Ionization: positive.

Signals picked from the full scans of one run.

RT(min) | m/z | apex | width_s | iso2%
1.60 | 182.074 | 1.8e1 | 5 | -
1.63 | 211.956 | 1.4e1 | 7 | -
1.64 | 256.125 | 2.7e1 | 5 | -
1.64 | 121.062 | 1.7e1 | 4 | -
1.67 | 182.083 | 3.3e1 | 5 | -
1.67 | 138.997 | 1.9e1 | 4 | -
1.69 | 130.965 | 3.2e1 | 5 | -
1.69 | 524.188 | 1.7e1 | 4 | -
1.70 | 124.046 | 2.7e1 | 8 | -
1.72 | 170.079 | 2.5e1 | 13 | -
1.73 | 141.955 | 5.4e1 | 8 | -
1.73 | 117.933 | 1.3e1 | 3 | -
1.76 | 128.951 | 2.4e1 | 4 | -
1.78 | 158.958 | 4.1e1 | 11 | -
1.78 | 104.103 | 1.4e1 | 5 | -
1.80 | 121.062 | 4.8e1 | 5 | -
1.80 | 524.175 | 2.1e1 | 5 | -
1.80 | 104.107 | 1.6e1 | 13 | -
1.81 | 124.047 | 5.8e1 | 4 | -
1.82 | 645.160 | 6.5e1 | 3 | -
1.82 | 385.081 | 5.8e1 | 3 | -
1.82 | 696.068 | 4.4e1 | 4 | -
1.82 | 147.044 | 3.4e1 | 3 | -
1.82 | 313.565 | 2.3e1 | 3 | -
1.83 | 130.049 | 6.6e1 | 4 | -
1.83 | 816.252 | 3.6e1 | 4 | -
1.83 | 308.090 | 2.0e1 | 4 | -
1.83 | 817.274 | 1.5e1 | 3 | -
1.85 | 130.967 | 2.7e1 | 8 | -
1.87 | 189.954 | 3.5e1 | 5 | -
1.87 | 113.962 | 3.1e1 | 14 | -
1.87 | 283.126 | 1.8e1 | 3 | -
1.88 | 205.028 | 3.1e1 | 4 | -
1.88 | 275.006 | 2.9e1 | 3 | -
1.88 | 145.010 | 1.7e1 | 10 | -
1.88 | 148.059 | 1.6e1 | 5 | -
1.89 | 219.130 | 4.3e1 | 4 | -
1.89 | 298.564 | 3.3e1 | 3 | -
1.89 | 241.152 | 6.4e1 | 3 | -
1.89 | 666.053 | 5.3e1 | 3 | -
